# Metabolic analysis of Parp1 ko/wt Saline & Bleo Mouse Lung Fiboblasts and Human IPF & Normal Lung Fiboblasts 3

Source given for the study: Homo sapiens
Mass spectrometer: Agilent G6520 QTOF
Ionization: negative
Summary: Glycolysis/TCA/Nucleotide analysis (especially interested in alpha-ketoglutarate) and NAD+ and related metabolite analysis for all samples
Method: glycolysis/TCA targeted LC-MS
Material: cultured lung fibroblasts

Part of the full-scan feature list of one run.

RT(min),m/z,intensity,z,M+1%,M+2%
3.81,765.518,6.5e2,-,-,-
3.81,467.403,5.9e2,-,-,-
3.82,335.202,1.2e3,-,-,-
3.82,129.090,1.0e3,-,-,-
3.82,763.538,8.0e2,-,-,-
3.82,181.007,6.4e2,-,-,-
3.84,177.041,7.8e2,-,-,-
3.84,132.089,6.0e2,-,-,-
3.86,208.071,1.1e3,-,-,-
3.86,176.988,1.0e3,-,-,-
3.86,847.465,5.9e2,-,-,-
3.87,693.466,7.9e2,-,-,-
3.89,734.516,1.2e3,-,-,-
3.89,235.182,1.1e3,-,-,-
3.89,298.999,7.0e2,-,-,-
3.89,340.328,6.7e2,-,-,-
3.91,751.539,6.9e2,-,-,-
3.91,846.537,6.3e2,-,-,-
3.92,425.363,1.1e3,-,-,-
3.92,437.224,9.3e2,-,-,-
3.92,839.490,6.4e2,-,-,-
3.94,247.040,1.6e3,-,-,-
3.94,275.166,1.4e3,-,-,-
3.94,411.346,9.7e2,-,-,-
3.94,768.532,9.2e2,-,-,-
3.94,366.345,6.5e2,-,-,-
3.94,387.324,6.3e2,-,-,-
3.96,150.932,1.0e3,-,-,-
3.96,363.319,6.6e2,-,-,-
3.96,380.990,6.2e2,-,-,-
3.96,319.119,6.0e2,-,-,-
3.97,183.010,1.7e3,-,-,-
3.97,353.343,1.5e3,1,33,-
3.97,994.026,7.8e2,-,-,-
3.97,805.492,7.4e2,-,-,-
3.97,135.046,7.0e2,-,-,-
3.97,369.126,6.7e2,-,-,-
3.97,390.826,5.8e2,-,-,-
3.99,251.130,1.1e3,-,-,-
3.99,385.310,9.6e2,-,-,-
3.99,994.033,5.8e2,-,-,-
4.01,397.331,1.6e3,-,-,-
4.01,467.302,1.4e3,-,-,-
4.01,134.893,9.8e2,-,-,-
4.01,299.002,8.6e2,-,-,-
4.01,693.965,8.2e2,-,-,-
4.02,305.020,9.5e2,-,-,-
4.02,363.323,8.5e2,-,-,-
4.02,204.014,7.9e2,-,-,-
4.02,593.975,6.8e2,-,-,-
4.02,792.524,6.7e2,-,-,-
4.04,357.930,8.5e2,-,-,-
4.04,341.264,8.1e2,-,-,-
4.06,237.116,1.3e3,-,-,-
4.06,361.308,1.3e3,-,-,-
4.06,423.232,9.6e2,-,-,-
4.06,768.523,6.8e2,-,-,-
4.06,390.269,6.5e2,-,-,-
4.06,792.539,6.3e2,-,-,-
4.06,221.017,6.3e2,-,-,-
4.06,263.126,6.1e2,-,-,-
4.06,177.040,6.0e2,-,-,-
4.06,217.163,5.8e2,-,-,-
4.07,212.087,1.5e3,-,-,-
4.07,299.149,1.4e3,-,-,-
4.07,353.338,1.2e3,-,-,-
4.07,276.167,6.6e2,-,-,-
4.07,129.089,6.1e2,-,-,-
4.09,316.117,1.4e3,-,-,-
4.09,251.134,1.0e3,-,-,-
4.09,1008.003,9.8e2,-,-,-
4.09,481.303,7.8e2,-,-,-
4.09,152.934,5.9e2,-,-,-
4.11,219.041,1.1e3,-,-,-
4.11,791.501,1.0e3,-,-,-
4.11,366.109,8.8e2,-,-,-
4.11,799.548,7.1e2,-,-,-
4.12,369.120,1.1e3,-,-,-
4.12,323.178,9.5e2,-,-,-
4.12,271.090,7.3e2,-,-,-
4.12,535.333,6.8e2,-,-,-
4.14,356.270,1.2e3,-,-,-
4.14,369.300,1.2e3,-,-,-
4.14,780.021,7.8e2,-,-,-
4.14,242.216,6.1e2,-,-,-
4.16,143.106,1.5e3,-,-,-
4.16,150.938,5.9e2,-,-,-
4.17,500.283,8.2e2,-,-,-
4.17,199.169,7.1e2,-,-,-
4.19,335.293,1.4e3,-,-,-
4.19,383.317,1.3e3,-,-,-
4.19,693.975,7.1e2,-,-,-
4.19,368.114,7.0e2,-,-,-
4.19,436.288,5.8e2,-,-,-
4.21,188.044,1.1e3,-,-,-
4.21,335.295,1.1e3,-,-,-
4.21,286.274,9.1e2,-,-,-
4.22,339.320,1.2e3,-,-,-
4.22,204.017,8.5e2,-,-,-
4.24,299.144,1.4e3,-,-,-
4.24,286.270,1.2e3,-,-,-
4.24,462.305,9.3e2,-,-,-
4.24,95.013,9.1e2,-,-,-
4.24,377.083,5.9e2,-,-,-
4.26,1007.992,8.9e2,-,-,-
4.26,845.536,8.2e2,-,-,-
4.26,969.005,7.7e2,-,-,-
4.26,385.227,5.8e2,-,-,-
4.27,321.218,1.2e3,-,-,-
4.29,511.326,1.6e3,-,-,-
4.29,219.043,1.0e3,-,-,-
4.29,179.176,9.7e2,-,-,-
4.29,129.089,7.5e2,-,-,-
4.31,381.243,1.1e3,-,-,-
4.31,298.281,9.6e2,-,-,-
4.31,149.044,9.6e2,-,-,-
4.31,380.250,9.2e2,-,-,-
4.31,486.321,7.3e2,-,-,-
4.31,296.264,6.7e2,-,-,-
4.31,356.181,6.0e2,-,-,-
4.32,337.200,7.5e2,-,-,-
4.32,499.364,7.4e2,-,-,-
4.32,249.154,6.7e2,-,-,-
4.34,364.213,1.1e3,-,-,-
4.34,188.042,9.1e2,-,-,-
4.34,959.475,7.9e2,-,-,-
4.34,289.104,6.6e2,-,-,-
4.34,282.399,5.9e2,-,-,-
4.36,309.163,8.5e2,-,-,-
4.36,355.191,7.9e2,-,-,-
4.36,912.565,5.9e2,-,-,-
4.37,299.132,1.0e3,-,-,-
4.37,510.316,9.5e2,-,-,-
4.37,366.219,9.5e2,-,-,-
4.37,291.224,8.4e2,-,-,-
4.37,209.076,6.9e2,-,-,-
4.39,513.225,1.2e3,-,-,-
4.39,131.034,1.2e3,-,-,-
4.39,299.256,1.2e3,-,-,-
4.39,293.244,1.1e3,-,-,-
4.39,897.582,8.9e2,-,-,-
4.39,482.289,8.3e2,-,-,-
4.39,896.568,6.2e2,-,-,-
4.39,152.930,6.0e2,-,-,-
4.39,357.182,5.9e2,-,-,-
4.41,401.213,6.6e2,-,-,-
4.42,462.312,1.4e3,-,-,-
4.42,299.002,9.3e2,-,-,-
4.42,326.187,9.0e2,-,-,-
4.42,897.572,8.5e2,-,-,-
4.42,457.315,6.7e2,-,-,-
4.42,909.995,6.2e2,-,-,-
4.44,212.089,1.6e3,-,-,-
4.44,240.078,1.4e3,-,-,-
4.44,868.537,1.3e3,-,-,-
4.44,259.242,9.8e2,-,-,-
4.44,486.314,8.1e2,-,-,-
4.44,820.520,7.9e2,-,-,-
4.46,308.266,1.6e3,-,-,-
4.47,1045.998,7.9e2,-,-,-
4.47,347.009,7.5e2,-,-,-
4.49,249.151,1.1e3,-,-,-
4.49,911.564,1.1e3,-,-,-
4.49,709.942,7.3e2,-,-,-
4.51,228.064,1.3e3,-,-,-
4.51,909.548,9.3e2,1,52,-
4.51,291.229,8.0e2,-,-,-
4.51,529.318,6.9e2,-,-,-
4.51,380.253,6.8e2,-,-,-
4.52,895.570,9.3e2,1,50,-
4.52,884.004,8.9e2,-,-,-
4.52,968.997,8.1e2,-,-,-
4.52,149.047,7.7e2,-,-,-
4.52,107.034,6.8e2,-,-,-
4.54,436.301,1.4e3,-,-,-
4.54,179.176,9.1e2,-,-,-
4.54,913.573,7.0e2,-,-,-
4.54,385.235,6.9e2,-,-,-
4.54,899.574,6.2e2,-,-,-
4.56,317.225,1.4e3,-,-,-
4.56,296.268,8.1e2,-,-,-
4.56,153.034,7.3e2,-,-,-
4.56,437.297,5.8e2,-,-,-
4.57,377.234,1.4e3,-,-,-
4.57,882.521,8.5e2,-,-,-
4.57,125.024,7.9e2,-,-,-
4.57,150.934,7.7e2,-,-,-
4.59,299.136,9.5e2,-,-,-
4.61,379.246,1.6e3,-,-,-
4.61,171.101,1.4e3,-,-,-
4.62,132.090,1.3e3,-,-,-
4.62,399.221,7.0e2,-,-,-
4.62,385.237,5.8e2,-,-,-
4.64,881.517,1.5e3,-,-,-
4.64,132.091,1.4e3,-,-,-
4.64,844.538,1.2e3,-,-,-
4.64,895.565,7.0e2,-,-,-
4.64,401.205,6.0e2,-,-,-
4.66,305.017,1.2e3,-,-,-
4.66,208.068,9.9e2,-,-,-
4.66,174.988,8.5e2,-,-,-
4.67,861.545,5.9e2,-,-,-
4.69,317.221,1.5e3,-,-,-
4.69,387.189,9.3e2,-,-,-
4.69,169.068,8.6e2,-,-,-
4.69,845.541,8.4e2,-,-,-
4.69,342.158,8.1e2,-,-,-
4.69,259.098,6.7e2,-,-,-
4.69,114.028,6.0e2,-,-,-
4.71,459.294,1.4e3,-,-,-
4.71,297.146,1.4e3,-,-,-
4.71,959.476,8.6e2,1,66,-
4.71,230.994,8.4e2,-,-,-
4.71,117.016,7.1e2,-,-,-
4.72,889.561,1.5e3,-,-,-
4.72,215.164,1.0e3,-,-,-
4.72,943.503,9.1e2,-,-,-
4.72,347.008,7.2e2,-,-,-
4.72,359.290,6.7e2,-,-,-
4.74,856.514,7.3e2,-,-,-
4.74,367.108,6.4e2,-,-,-
4.76,241.078,1.0e3,-,-,-
4.76,223.020,8.1e2,-,-,-
4.76,961.477,5.9e2,-,-,-
4.77,433.279,1.4e3,-,-,-
4.77,347.255,9.1e2,-,-,-
4.77,860.537,7.3e2,-,-,-
4.77,177.040,6.7e2,-,-,-
4.77,833.517,6.5e2,-,-,-
4.79,855.510,1.5e3,-,-,-
4.79,252.206,9.9e2,-,-,-
4.79,176.045,9.8e2,-,-,-
4.79,125.022,7.6e2,-,-,-
4.81,235.179,1.1e3,-,-,-
4.81,343.220,1.1e3,-,-,-
4.81,187.094,9.7e2,-,-,-
4.81,249.033,8.1e2,-,-,-
4.81,1007.993,8.0e2,-,-,-
4.81,860.525,7.7e2,-,-,-
4.82,941.002,1.6e3,-,-,-
4.82,1176.234,1.4e3,-,-,-
4.82,204.016,9.3e2,-,-,-
4.82,593.976,7.5e2,-,-,-
4.82,969.005,7.2e2,-,-,-
4.82,356.174,6.9e2,-,-,-
4.82,757.981,6.4e2,-,-,-
4.84,352.224,8.4e2,-,-,-
4.84,138.055,7.1e2,-,-,-
4.84,258.236,6.2e2,-,-,-
4.84,146.083,5.9e2,-,-,-
4.86,959.482,8.3e2,-,-,-
4.86,291.201,6.4e2,-,-,-
4.86,181.004,5.9e2,-,-,-
4.86,275.054,5.8e2,-,-,-
4.87,345.240,1.6e3,-,-,-
4.87,353.210,1.0e3,-,-,-
4.87,534.285,6.7e2,-,-,-
4.87,858.972,6.6e2,-,-,-
4.89,166.051,8.2e2,-,-,-
4.91,349.206,9.5e2,-,-,-
4.91,357.928,7.5e2,-,-,-
4.91,447.131,7.3e2,-,-,-
4.92,343.226,1.2e3,-,-,-
4.92,342.160,8.6e2,-,-,-
4.92,317.213,8.5e2,-,-,-
4.92,484.284,6.8e2,-,-,-
4.94,320.228,1.4e3,-,-,-
4.94,252.205,1.0e3,-,-,-
4.94,166.047,8.9e2,-,-,-
4.94,204.020,8.0e2,-,-,-
4.94,447.136,8.0e2,-,-,-
4.94,355.201,6.8e2,-,-,-
4.96,433.283,1.4e3,-,-,-
4.96,387.187,1.1e3,-,-,-
4.96,999.007,6.1e2,-,-,-
4.96,189.007,5.9e2,-,-,-
4.97,335.222,9.8e2,-,-,-
4.97,796.021,9.0e2,-,-,-
4.97,1007.993,8.7e2,-,-,-
4.97,247.169,7.3e2,-,-,-
4.99,305.016,8.9e2,-,-,-
4.99,959.478,7.8e2,-,-,-
4.99,380.992,7.2e2,-,-,-
5.01,347.259,1.2e3,-,-,-
5.01,305.022,7.5e2,-,-,-
5.01,123.046,6.3e2,-,-,-
5.02,235.178,1.2e3,-,-,-
5.02,300.258,1.1e3,-,-,-
5.02,317.218,8.8e2,-,-,-
5.04,559.301,1.3e3,-,-,-
5.04,367.107,1.1e3,-,-,-
5.04,221.061,7.3e2,-,-,-
5.04,225.078,6.4e2,-,-,-
5.06,558.289,1.4e3,-,-,-
5.06,172.992,1.0e3,-,-,-
5.06,221.013,7.3e2,-,-,-
5.06,295.230,6.9e2,-,-,-
5.06,347.013,6.2e2,-,-,-
5.07,513.220,1.1e3,-,-,-
5.07,243.195,1.0e3,-,-,-
5.07,335.227,9.2e2,-,-,-
5.07,682.586,6.5e2,-,-,-
5.09,533.285,1.6e3,-,-,-
5.09,243.202,1.2e3,-,-,-
5.09,123.044,6.1e2,-,-,-
5.11,433.319,6.3e2,-,-,-
5.11,307.262,6.0e2,-,-,-
5.12,172.957,1.6e3,-,-,-
5.12,367.104,1.1e3,-,-,-
5.12,294.114,1.0e3,-,-,-
5.12,715.972,8.7e2,-,-,-
5.12,223.018,6.9e2,-,-,-
5.12,390.822,5.9e2,-,-,-
5.14,193.053,1.6e3,-,-,-
5.14,176.987,9.1e2,-,-,-
5.14,146.081,5.8e2,-,-,-
5.16,447.132,9.7e2,-,-,-
5.16,179.177,9.6e2,-,-,-
5.17,387.178,8.3e2,-,-,-
5.19,300.261,1.4e3,-,-,-
5.19,172.990,1.3e3,-,-,-
5.19,125.023,7.3e2,-,-,-
5.21,529.254,1.3e3,-,-,-
5.21,241.080,7.8e2,-,-,-
5.21,388.822,7.6e2,-,-,-
5.21,244.064,6.8e2,-,-,-
5.22,347.007,9.0e2,-,-,-
5.22,129.088,8.0e2,-,-,-
5.22,356.113,7.1e2,-,-,-
5.22,323.191,6.2e2,-,-,-
5.22,345.009,5.8e2,-,-,-
5.24,513.210,1.0e3,-,-,-
5.24,223.168,9.7e2,-,-,-
5.24,355.203,8.1e2,-,-,-
5.24,226.188,6.0e2,-,-,-
5.26,215.162,8.3e2,-,-,-
5.26,177.036,6.6e2,-,-,-
5.27,153.033,9.3e2,-,-,-
5.27,174.992,8.1e2,-,-,-
5.27,117.016,6.8e2,-,-,-
5.27,1036.066,6.5e2,-,-,-
5.31,484.274,8.7e2,-,-,-
5.31,185.155,7.5e2,-,-,-
5.31,116.169,7.1e2,-,-,-
5.31,433.330,6.1e2,-,-,-
5.32,244.067,7.3e2,-,-,-
5.34,294.113,1.0e3,-,-,-
5.34,508.274,1.0e3,-,-,-
5.34,337.228,5.8e2,-,-,-
5.34,249.974,5.8e2,-,-,-
5.36,235.179,9.8e2,-,-,-
5.36,190.015,6.0e2,-,-,-
5.37,157.037,1.6e3,-,-,-
5.37,183.004,9.1e2,-,-,-
5.37,188.022,8.4e2,-,-,-
5.37,221.066,8.4e2,-,-,-
5.37,271.084,6.7e2,-,-,-
5.37,994.030,6.2e2,-,-,-
5.39,354.051,1.6e3,-,-,-
5.39,176.044,1.3e3,-,-,-
5.39,223.022,8.8e2,-,-,-
5.39,331.259,8.4e2,-,-,-
5.39,285.263,6.7e2,-,-,-
5.41,134.893,1.4e3,-,-,-
5.41,305.019,9.5e2,-,-,-
5.41,112.986,7.3e2,-,-,-
5.41,481.966,5.9e2,-,-,-
5.41,371.061,5.9e2,-,-,-
5.42,748.518,6.6e2,-,-,-
5.44,244.135,1.0e3,-,-,-
5.44,311.165,1.0e3,-,-,-
5.44,277.022,8.9e2,-,-,-
5.44,484.178,7.8e2,-,-,-
5.44,177.038,7.8e2,-,-,-
5.44,484.280,7.1e2,-,-,-
5.44,476.069,6.3e2,-,-,-
5.44,675.213,6.1e2,-,-,-
5.46,269.234,1.4e3,-,-,-
5.46,421.113,1.2e3,-,-,-
5.46,684.597,7.9e2,-,-,-
5.47,297.141,8.9e2,-,-,-
5.47,237.014,7.3e2,-,-,-
5.47,243.194,6.8e2,-,-,-
5.49,300.203,1.1e3,-,-,-
5.49,492.042,1.0e3,-,-,-
5.49,494.040,9.2e2,-,-,-
5.49,293.073,7.0e2,-,-,-
5.49,241.084,6.8e2,-,-,-
5.52,481.257,1.6e3,-,-,-
5.54,969.003,1.0e3,-,-,-
5.54,347.012,8.1e2,-,-,-
5.54,335.227,7.1e2,-,-,-
5.56,235.176,9.8e2,-,-,-
5.56,242.174,7.5e2,-,-,-
5.56,340.991,7.2e2,-,-,-
5.57,200.173,7.8e2,-,-,-
5.57,684.605,6.3e2,-,-,-
5.57,182.008,5.9e2,-,-,-
5.59,185.154,1.4e3,-,-,-
5.59,294.114,1.1e3,-,-,-
